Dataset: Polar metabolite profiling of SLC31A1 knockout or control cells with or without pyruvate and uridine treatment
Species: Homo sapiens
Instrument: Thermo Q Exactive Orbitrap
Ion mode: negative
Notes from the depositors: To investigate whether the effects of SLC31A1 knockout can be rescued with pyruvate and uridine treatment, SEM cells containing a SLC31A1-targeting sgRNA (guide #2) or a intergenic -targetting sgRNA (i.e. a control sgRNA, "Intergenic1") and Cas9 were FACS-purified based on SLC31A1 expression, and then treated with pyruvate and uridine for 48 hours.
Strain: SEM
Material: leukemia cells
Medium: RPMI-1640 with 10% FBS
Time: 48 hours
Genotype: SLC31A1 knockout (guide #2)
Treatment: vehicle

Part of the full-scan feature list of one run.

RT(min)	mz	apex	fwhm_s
9.83	339.058	1.6e6	15
9.84	426.023	2.2e7	12
9.84	101.024	4.0e6	6
9.84	130.023	2.4e6	12
9.86	419.069	7.2e6	14
9.86	147.030	6.4e7	18
9.86	117.019	6.1e6	13
9.89	191.020	5.5e7	19
9.89	129.019	4.2e7	21
9.89	209.031	1.9e7	18
9.89	111.009	1.1e7	27
9.89	409.044	1.0e7	10
9.89	401.058	9.1e6	15
9.89	427.054	8.1e6	15
9.89	383.047	5.7e6	15
9.89	99.009	5.5e6	24
9.89	94.981	5.3e6	80
9.89	165.041	5.2e6	22
9.89	391.033	4.1e6	9
9.89	408.048	2.5e6	10
9.89	83.014	2.0e6	27
9.89	426.056	1.9e6	15
9.89	245.972	1.7e6	9
9.91	606.076	2.7e6	12
9.91	164.057	3.4e6	24
9.94	75.009	6.6e6	6
9.99	87.009	1.6e7	13
10.01	425.039	2.8e6	11
10.01	407.028	2.2e6	10
10.04	138.020	4.5e6	48
10.04	341.073	3.2e6	27
10.06	163.025	2.7e7	17
10.06	207.015	2.5e7	17
10.06	105.019	7.7e6	15
10.06	145.014	7.3e6	22
10.09	423.023	5.6e6	12
10.09	415.037	5.1e6	11
10.11	75.009	1.8e7	12
10.29	105.019	1.6e7	12
10.29	170.994	2.3e6	15
10.29	177.004	2.1e6	17
10.29	363.002	1.7e6	11
10.31	96.970	5.0e6	8
10.39	96.970	5.6e6	6
10.39	115.004	3.4e6	14
10.41	133.014	3.3e7	12
10.49	321.047	2.0e6	10
10.49	179.056	1.6e7	14
10.49	393.013	5.5e6	7
10.49	349.023	1.8e6	11
10.52	136.033	3.0e6	5
10.52	123.999	2.0e6	100
10.59	105.019	5.5e6	9
10.62	207.015	5.4e7	20
10.62	437.019	1.8e6	17
10.64	135.030	2.3e8	20
10.64	423.023	5.1e7	26
10.64	422.027	1.2e7	26
10.67	415.037	2.1e6	23
10.74	379.033	3.5e6	26
10.74	565.050	2.0e6	12
10.77	123.999	2.3e6	8
10.79	363.038	2.5e6	22
10.84	402.996	6.1e6	12
10.84	105.019	5.2e6	15
10.84	75.009	3.9e6	23
10.89	145.014	2.4e6	57
10.92	132.030	2.1e6	8
10.92	175.036	1.6e6	5
11.02	136.033	3.6e6	20
11.05	129.019	2.2e6	9
11.07	341.073	2.5e6	12
11.09	335.008	4.6e6	12
11.10	118.999	1.9e7	12
11.20	335.043	1.0e7	17
11.20	402.012	1.8e6	14
11.23	334.047	2.6e6	17
11.28	94.981	4.7e6	11
11.28	123.999	3.1e6	9
11.28	129.019	2.1e6	5
11.30	279.036	1.6e6	11
11.30	88.988	6.4e6	5
11.30	425.039	2.9e6	8
11.32	267.036	4.6e6	12
11.35	427.055	2.5e6	11
11.38	88.988	6.7e7	6
11.38	165.041	3.4e7	17
11.38	209.031	1.8e7	17
11.38	129.019	2.3e6	6
11.43	307.012	5.5e6	11
11.43	220.940	5.3e6	12
11.43	123.999	3.3e6	11
11.43	148.955	2.0e6	11
11.43	89.991	1.7e6	14
11.69	145.014	1.9e6	21
11.69	213.982	1.7e6	21
11.71	154.014	1.9e6	18
11.79	442.018	3.8e6	15
11.79	138.020	3.3e6	12
11.79	129.019	2.4e6	21
11.86	197.987	2.3e8	17
11.86	122.991	2.2e6	17
11.86	108.004	2.1e6	9
11.89	153.997	1.2e8	18
11.89	123.999	1.6e7	17
11.89	191.020	1.1e7	17
11.89	106.996	9.1e6	17
11.89	152.989	5.3e6	17
11.89	197.996	1.6e6	17
11.92	111.009	1.7e6	49
11.97	169.992	1.7e6	124
12.07	138.020	3.0e6	192
12.09	94.981	4.9e6	97
12.11	381.049	8.9e6	15
12.11	363.038	2.3e6	18
12.11	380.053	2.2e6	15
12.17	129.019	3.0e6	40
12.20	319.031	1.7e6	15
12.50	116.983	4.1e6	22
12.52	337.042	4.6e6	15
12.71	347.026	1.0e7	19
12.73	189.004	4.2e6	15
12.97	337.042	3.6e6	27
13.04	145.014	1.6e6	103
13.07	127.004	4.4e6	23
13.33	320.063	5.3e6	11
13.35	302.052	2.5e6	12
13.66	347.026	3.5e6	17
14.10	94.981	4.1e6	9
14.10	173.105	2.7e6	25
14.20	94.981	3.7e6	6
14.57	94.981	3.8e6	6
14.66	410.961	7.5e6	20
14.98	94.981	3.7e6	8
15.83	94.981	3.8e6	26
16.17	94.981	3.5e6	6
16.43	94.981	3.5e6	48
17.62	94.981	3.6e6	6
17.72	94.981	4.3e6	28
17.79	80.012	2.8e6	10
17.82	203.987	2.4e6	32
17.82	309.951	2.1e6	29
17.84	122.968	3.4e7	35
17.84	100.986	1.1e7	43
17.87	166.958	1.3e7	35
17.87	204.971	4.1e6	32
17.87	359.892	2.2e6	23
17.87	335.900	1.9e6	26
17.87	187.956	1.7e6	31
17.87	253.927	1.6e6	29
17.89	228.932	7.6e7	30
17.89	347.886	1.8e7	22
17.89	270.942	3.0e6	26
17.89	293.920	2.2e6	25
17.89	162.960	8.6e7	32
17.89	400.869	5.5e7	23
17.89	268.924	2.4e7	28
17.89	440.861	2.3e7	25
17.89	546.824	8.9e6	22
17.89	665.781	4.3e6	17
17.89	559.816	3.8e6	16
17.89	685.780	3.6e6	19
17.89	632.796	3.4e6	20
17.89	738.760	2.8e6	20
17.89	652.792	2.5e6	21
17.89	202.953	2.5e6	29
17.89	771.749	2.4e6	23
17.89	791.745	2.0e6	20
17.89	844.729	1.7e6	23
17.92	294.904	4.2e7	27
17.92	188.940	3.4e7	32
17.92	367.883	1.8e7	22
17.92	612.800	1.4e7	22
17.92	824.730	8.4e6	23
17.92	269.958	3.6e6	30
17.92	145.984	3.6e6	35
17.92	348.388	1.6e6	22
17.93	334.897	5.0e7	26
17.93	506.832	1.4e7	23
17.93	401.872	2.7e6	22
17.93	416.900	1.7e6	25
17.94	718.765	6.6e6	20
17.94	310.935	2.6e6	25
17.94	376.907	2.3e6	24
17.94	579.812	1.7e6	15
17.96	930.695	4.3e6	20
17.96	314.900	2.2e6	22
17.96	229.935	1.8e6	29
17.96	401.370	1.6e6	20
18.23	456.835	1.8e6	13
18.28	416.842	3.2e6	13
18.31	244.906	8.3e6	18
18.31	310.878	5.7e6	16
18.31	350.871	3.9e6	15
18.33	204.913	9.0e6	27
18.33	178.934	5.5e6	27
18.33	366.845	1.9e6	20
18.33	432.816	1.7e6	17
18.38	138.942	4.6e6	29
18.41	260.880	3.7e6	23
18.41	326.852	2.8e6	23
18.41	182.932	2.8e6	29
18.46	220.887	5.7e6	21
18.46	116.960	4.2e6	29
18.48	95.986	1.9e6	29
18.48	139.976	1.6e6	15
19.20	94.981	3.1e6	16
19.60	94.981	3.0e6	38
